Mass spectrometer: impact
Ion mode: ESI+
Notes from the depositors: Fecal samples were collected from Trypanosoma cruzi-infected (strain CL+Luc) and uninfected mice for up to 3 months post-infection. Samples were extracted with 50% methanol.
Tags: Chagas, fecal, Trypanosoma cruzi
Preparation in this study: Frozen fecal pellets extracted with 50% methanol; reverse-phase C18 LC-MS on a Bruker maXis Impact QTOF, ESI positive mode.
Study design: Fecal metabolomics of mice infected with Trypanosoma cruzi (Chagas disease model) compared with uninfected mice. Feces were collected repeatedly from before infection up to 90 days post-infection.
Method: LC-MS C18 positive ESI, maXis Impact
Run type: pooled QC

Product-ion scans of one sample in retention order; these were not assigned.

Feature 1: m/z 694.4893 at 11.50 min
> 50 %: m/z 691.973,692.219,692.473
20–50 %: m/z 226.956,496.331,583.396,691.471,691.727,692.718
5–20 %: m/z 158.970

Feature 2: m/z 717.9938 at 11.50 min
> 50 %: m/z 717.989
20–50 %: m/z 117.097
5–20 %: m/z 87.052,175.136,438.294,467.313,496.332,525.354,714.244,714.486

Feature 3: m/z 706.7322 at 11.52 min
> 50 %: m/z 706.730
5–20 %: m/z 117.097,175.140,409.271,438.289,496.329,702.979,703.232,703.479,704.470

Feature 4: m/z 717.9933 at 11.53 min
> 50 %: m/z 717.986
5–20 %: m/z 87.052,117.097,175.138,233.180,438.299,467.313,496.334,714.239,714.491

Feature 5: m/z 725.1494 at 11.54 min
> 50 %: m/z 725.149
20–50 %: m/z 87.050,706.726
5–20 %: m/z 117.097,175.138,226.955,409.270,706.481,706.981,707.236

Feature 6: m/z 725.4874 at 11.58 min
> 50 %: m/z 725.489
20–50 %: m/z 87.052,706.733,706.980
5–20 %: m/z 117.097,175.139,409.273,447.288,706.477,707.487

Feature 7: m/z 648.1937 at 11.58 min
> 50 %: m/z 648.195
20–50 %: m/z 646.432
5–20 %: m/z 157.130,226.954,409.273,447.297,467.306,487.325,496.328,645.182

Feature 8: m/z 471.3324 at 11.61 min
> 50 %: m/z 471.332
5–20 %: m/z 469.348
≤ 5 %: m/z 132.993,176.071

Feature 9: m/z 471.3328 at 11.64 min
> 50 %: m/z 471.334
5–20 %: m/z 135.009
≤ 5 %: m/z 469.387

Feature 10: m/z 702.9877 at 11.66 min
> 50 %: m/z 226.956,702.981
20–50 %: m/z 380.250,409.272,447.293,467.311,525.349,554.374,612.418,699.459

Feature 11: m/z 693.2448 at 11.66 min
> 50 %: m/z 496.337,691.469,691.727
20–50 %: m/z 117.098,380.249,409.271,438.291,467.815,525.351,554.872

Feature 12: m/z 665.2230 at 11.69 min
> 50 %: m/z 226.955,438.294,662.130
20–50 %: m/z 158.971,467.311,496.333,525.359,554.373,621.413,662.449

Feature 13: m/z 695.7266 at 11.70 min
> 50 %: m/z 695.725
5–20 %: m/z 117.097,226.958,438.289,447.292,496.334,525.357,554.378,692.227,692.473

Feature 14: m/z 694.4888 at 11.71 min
> 50 %: m/z 496.330,691.470,691.722,691.976,692.226,692.471
20–50 %: m/z 226.955,467.310,525.357,526.348

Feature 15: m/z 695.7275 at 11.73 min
> 50 %: m/z 695.724
5–20 %: m/z 117.097,226.956,467.316,496.329,525.358,554.374,583.398,692.221,692.472

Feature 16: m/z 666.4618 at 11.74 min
> 50 %: m/z 666.461
20–50 %: m/z 226.955
5–20 %: m/z 158.970,438.295,467.314,467.812,496.340,525.352,525.853,583.396

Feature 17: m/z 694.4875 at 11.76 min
> 50 %: m/z 691.476,691.723,691.974,692.225
20–50 %: m/z 175.138,467.313,496.335,525.350,679.460,692.471

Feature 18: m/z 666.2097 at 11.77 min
> 50 %: m/z 666.210
20–50 %: m/z 226.956
5–20 %: m/z 87.052,158.970,438.292,467.315,496.330,496.832,525.349,554.372

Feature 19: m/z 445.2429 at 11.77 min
> 50 %: m/z 445.243
20–50 %: m/z 399.241,443.339
5–20 %: m/z 158.972,175.040,240.975,341.197,400.231,443.312
≤ 5 %: m/z 90.983

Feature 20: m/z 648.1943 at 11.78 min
> 50 %: m/z 648.193
20–50 %: m/z 646.434
5–20 %: m/z 226.957,438.297,525.352
≤ 5 %: m/z 380.253,409.271,431.285,607.410,612.412

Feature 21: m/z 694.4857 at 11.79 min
> 50 %: m/z 691.469,691.726,691.978,692.479
20–50 %: m/z 438.289,496.333,525.353,583.394,692.228,692.726

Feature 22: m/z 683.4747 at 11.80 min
> 50 %: m/z 680.466,680.716,680.963,681.216,681.462
20–50 %: m/z 175.138,438.292,467.315,554.374,681.711

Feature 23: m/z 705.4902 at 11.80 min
> 50 %: m/z 226.955,702.479,702.730,702.976,703.235
20–50 %: m/z 703.485
5–20 %: m/z 117.096,158.971,467.313,496.330

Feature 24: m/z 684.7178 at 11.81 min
> 50 %: m/z 684.719
5–20 %: m/z 117.098,467.312,525.348,591.393,666.464,680.972,681.218,681.470,681.716

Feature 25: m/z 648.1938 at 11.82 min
> 50 %: m/z 648.194
20–50 %: m/z 646.434
5–20 %: m/z 226.957,409.266,438.296,460.298,489.322,518.349,576.386
≤ 5 %: m/z 158.968

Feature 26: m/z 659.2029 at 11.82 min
> 50 %: m/z 659.201
5–20 %: m/z 117.099,157.132,226.955,447.296,467.312,525.354,554.372,583.398
≤ 5 %: m/z 351.228

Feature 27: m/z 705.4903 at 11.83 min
> 50 %: m/z 702.486,702.732,702.984
20–50 %: m/z 226.955,703.238,703.479
5–20 %: m/z 117.098,158.970,583.396,703.735

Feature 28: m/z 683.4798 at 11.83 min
> 50 %: m/z 680.464,680.724,680.972,681.219
20–50 %: m/z 409.269,438.290,681.467
5–20 %: m/z 463.292,679.471,681.720

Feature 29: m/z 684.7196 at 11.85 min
> 50 %: m/z 684.721
5–20 %: m/z 117.098,409.270,525.353,554.384,554.882,583.395,681.221,681.477,681.716

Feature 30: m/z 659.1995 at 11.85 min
> 50 %: m/z 659.201
5–20 %: m/z 158.970,226.955,380.252,389.254,438.289,467.311,496.338,554.368,583.394

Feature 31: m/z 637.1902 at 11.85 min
> 50 %: m/z 226.957,637.189
5–20 %: m/z 87.052,90.982,158.972,409.273,438.286,467.309,496.336,525.350

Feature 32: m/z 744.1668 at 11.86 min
> 50 %: m/z 744.162
20–50 %: m/z 87.051
5–20 %: m/z 117.097,175.142,203.134,229.149,233.181,525.358,706.978,742.507

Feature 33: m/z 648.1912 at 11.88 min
> 50 %: m/z 648.195
5–20 %: m/z 460.303,646.424
≤ 5 %: m/z 90.984,158.971,311.012,438.294,488.320,496.338,605.404

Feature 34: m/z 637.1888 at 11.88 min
> 50 %: m/z 226.957,637.188
20–50 %: m/z 158.969
5–20 %: m/z 90.983,438.288,467.308,467.819,496.333,525.353,617.409

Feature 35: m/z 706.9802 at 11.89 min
> 50 %: m/z 706.983
5–20 %: m/z 175.138,409.270,447.287,467.314,496.333,554.369,703.230,704.470,705.463

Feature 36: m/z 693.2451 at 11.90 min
> 50 %: m/z 691.474,691.727
20–50 %: m/z 467.314
5–20 %: m/z 117.099,438.289,496.331,525.359,613.415,621.420,670.454

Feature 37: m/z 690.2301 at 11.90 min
> 50 %: m/z 226.956,380.251,409.270,438.296,438.790,467.311,496.333,525.353,673.963,686.794

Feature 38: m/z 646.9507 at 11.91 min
> 50 %: m/z 226.957,402.263,409.269,438.290,525.853,547.358,583.405,583.888,605.405,612.914

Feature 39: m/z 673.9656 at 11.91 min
> 50 %: m/z 673.963
20–50 %: m/z 670.455,670.960
5–20 %: m/z 157.111,447.298,467.311,670.702,670.794,671.124,671.460

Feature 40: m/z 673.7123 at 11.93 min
> 50 %: m/z 673.710
20–50 %: m/z 670.211,670.454
5–20 %: m/z 496.336,670.712,670.775,670.808,670.955,671.130,671.451

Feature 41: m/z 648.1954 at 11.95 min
> 50 %: m/z 648.197
20–50 %: m/z 646.427
5–20 %: m/z 158.970,438.296,518.342,554.373
≤ 5 %: m/z 117.098,226.956,402.761,447.300

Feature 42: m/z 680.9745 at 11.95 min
> 50 %: m/z 677.408,680.968
20–50 %: m/z 438.291,447.291,467.313,496.336,525.356,677.452,678.415,679.468

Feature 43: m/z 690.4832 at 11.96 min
> 50 %: m/z 226.961,380.243,409.273,429.287,438.297,467.315,496.337,496.837,497.333,612.412

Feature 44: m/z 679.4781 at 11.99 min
> 50 %: m/z 677.412
5–20 %: m/z 380.249,409.271,438.290,467.313,496.334,525.353,583.393,612.416,676.969

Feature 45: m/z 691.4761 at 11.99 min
> 50 %: m/z 691.469
20–50 %: m/z 409.274,438.293,447.292,496.332,525.351,583.395,689.452
5–20 %: m/z 226.955,410.261

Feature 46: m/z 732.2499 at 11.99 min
> 50 %: m/z 732.249
20–50 %: m/z 226.957,728.996
5–20 %: m/z 158.968,447.291,496.340,728.488,728.751,729.247,729.498

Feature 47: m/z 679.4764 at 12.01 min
> 50 %: m/z 677.410
20–50 %: m/z 467.310,554.373
5–20 %: m/z 389.255,409.269,438.294,525.351,675.947,676.452,677.211

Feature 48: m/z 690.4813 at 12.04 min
> 50 %: m/z 226.958,313.202,380.251,389.253,467.311,467.806,496.323,525.352,554.378,612.414

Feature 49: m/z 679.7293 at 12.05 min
> 50 %: m/z 677.409
20–50 %: m/z 175.137,438.294,496.333,525.357,554.372
5–20 %: m/z 117.097,380.248,409.266,612.420

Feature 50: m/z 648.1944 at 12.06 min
> 50 %: m/z 648.194
5–20 %: m/z 158.971,496.334,554.379,646.430
≤ 5 %: m/z 117.099,216.930,226.958,518.340,576.389

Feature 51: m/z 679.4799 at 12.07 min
> 50 %: m/z 677.412
20–50 %: m/z 175.135,438.294,467.310,496.334,525.355,583.395
5–20 %: m/z 157.127,475.310,525.852

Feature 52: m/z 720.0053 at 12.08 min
> 50 %: m/z 117.098,717.492,717.741,717.990,718.248
20–50 %: m/z 226.961,496.334,525.353,717.242,718.504

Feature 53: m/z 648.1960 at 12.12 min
> 50 %: m/z 648.192
20–50 %: m/z 646.427
5–20 %: m/z 90.986,158.968,373.240,438.290,438.792,496.338,496.839,525.364

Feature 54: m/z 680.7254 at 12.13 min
> 50 %: m/z 680.719
20–50 %: m/z 438.289,467.313,496.335,525.352,583.900,677.410,678.412
5–20 %: m/z 447.292,554.368

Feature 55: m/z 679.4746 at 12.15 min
> 50 %: m/z 677.410
20–50 %: m/z 157.129,389.253,438.290,447.290,467.307,554.371
5–20 %: m/z 186.129,409.274,641.437

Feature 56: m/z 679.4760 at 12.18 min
> 50 %: m/z 677.409
20–50 %: m/z 438.294,447.297,496.335,525.354,554.377,583.401,612.417
5–20 %: m/z 496.840,670.456

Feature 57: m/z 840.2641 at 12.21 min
> 50 %: m/z 175.137,389.251,409.271,438.289,496.334,525.350,554.373,583.397,612.416,737.506

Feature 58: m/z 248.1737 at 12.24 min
> 50 %: m/z 124.093
20–50 %: m/z 148.093
5–20 %: m/z 107.067,125.097,165.119
≤ 5 %: m/z 83.068,149.093,189.117,206.145

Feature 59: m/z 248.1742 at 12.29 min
> 50 %: m/z 124.093
5–20 %: m/z 107.066,125.098,148.094,165.119
≤ 5 %: m/z 83.070,149.097,189.114
